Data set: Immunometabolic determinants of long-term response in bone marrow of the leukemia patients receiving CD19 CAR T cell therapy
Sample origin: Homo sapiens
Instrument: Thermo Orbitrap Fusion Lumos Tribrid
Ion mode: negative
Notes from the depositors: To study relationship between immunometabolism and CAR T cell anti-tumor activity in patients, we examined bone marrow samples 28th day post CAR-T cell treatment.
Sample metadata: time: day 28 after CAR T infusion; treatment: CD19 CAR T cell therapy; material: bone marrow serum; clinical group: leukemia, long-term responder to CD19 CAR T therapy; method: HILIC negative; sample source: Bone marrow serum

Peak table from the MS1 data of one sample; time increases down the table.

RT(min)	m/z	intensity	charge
1.11	135.895	1.1e5	-
1.11	142.020	7.4e4	-
1.12	253.042	9.3e4	-
1.13	363.253	1.6e5	-
1.14	311.223	1.0e6	1
1.14	277.145	2.7e5	-
1.14	351.254	2.5e5	-
1.14	154.099	2.5e5	-
1.14	429.301	2.4e5	-
1.14	339.254	1.9e5	-
1.14	327.254	1.9e5	-
1.14	353.270	1.9e5	-
1.14	337.238	1.9e5	-
1.14	161.046	1.3e5	-
1.14	323.223	1.3e5	-
1.14	299.223	1.1e5	-
1.14	192.981	1.1e5	-
1.14	319.264	1.1e5	-
1.14	409.296	1.0e5	-
1.14	218.097	9.0e4	-
1.14	484.372	9.0e4	-
1.14	355.249	8.1e4	-
1.14	505.354	7.4e4	-
1.15	296.051	1.3e6	-
1.15	198.023	1.2e6	1
1.15	241.181	5.7e5	-
1.15	309.207	4.3e5	-
1.15	408.048	4.2e5	-
1.15	357.051	4.1e5	-
1.15	243.197	3.3e5	-
1.15	481.354	2.8e5	-
1.15	294.040	2.7e5	-
1.15	294.036	2.4e5	-
1.15	204.082	2.3e5	-
1.15	285.207	2.2e5	-
1.15	131.944	1.9e5	-
1.15	479.338	1.9e5	-
1.15	453.322	1.7e5	-
1.15	507.369	1.5e5	-
1.15	203.074	1.4e5	-
1.15	297.207	1.3e5	-
1.15	327.218	1.1e5	-
1.15	353.234	9.1e4	-
1.15	333.207	8.6e4	-
1.15	375.291	8.5e4	-
1.15	148.062	7.2e4	-
1.16	215.165	7.3e5	-
1.16	239.165	4.6e5	-
1.16	431.317	4.1e5	1
1.16	385.239	2.7e5	-
1.16	253.145	2.1e5	-
1.16	299.142	1.5e5	-
1.16	407.281	1.1e5	-
1.16	329.234	7.2e4	-
1.17	213.150	5.8e5	-
1.17	287.979	1.3e5	-
1.17	237.150	1.2e5	-
1.17	201.150	1.1e5	-
1.17	242.176	4.2e5	-
1.17	303.146	3.8e5	-
1.17	239.085	8.2e4	-
1.18	331.192	7.5e5	1
1.18	421.224	7.1e5	1
1.18	93.009	3.9e5	-
1.18	604.362	1.5e5	-
1.18	626.347	9.8e4	-
1.20	115.040	4.8e5	-
1.20	72.993	1.2e5	-
1.20	117.056	1.1e5	-
1.20	138.056	1.0e5	-
1.20	85.029	7.8e4	-
1.20	268.128	7.6e4	-
1.20	578.347	1.4e6	1
1.20	508.341	6.6e5	1
1.20	298.015	5.8e5	-
1.20	319.228	5.3e5	1
1.20	504.310	4.2e5	-
1.20	506.326	3.5e5	-
1.20	602.347	3.1e5	1
1.20	284.223	2.8e5	-
1.20	217.042	2.5e5	-
1.20	225.060	1.9e5	-
1.20	338.270	1.3e5	-
1.20	368.281	1.2e5	-
1.20	225.070	1.2e5	-
1.20	213.034	1.1e5	-
1.20	568.363	1.1e5	-
1.20	336.255	1.1e5	-
1.20	94.995	9.0e4	-
1.20	173.009	8.5e4	-
1.21	175.025	2.9e5	-
1.21	248.080	2.7e5	-
1.21	457.317	1.5e5	-
1.21	263.940	9.1e4	-
1.21	186.114	8.6e4	-
1.21	131.060	8.3e4	-
1.22	299.259	1.3e6	1
1.22	96.960	7.7e5	-
1.22	371.190	5.8e5	1
1.22	266.018	5.3e5	-
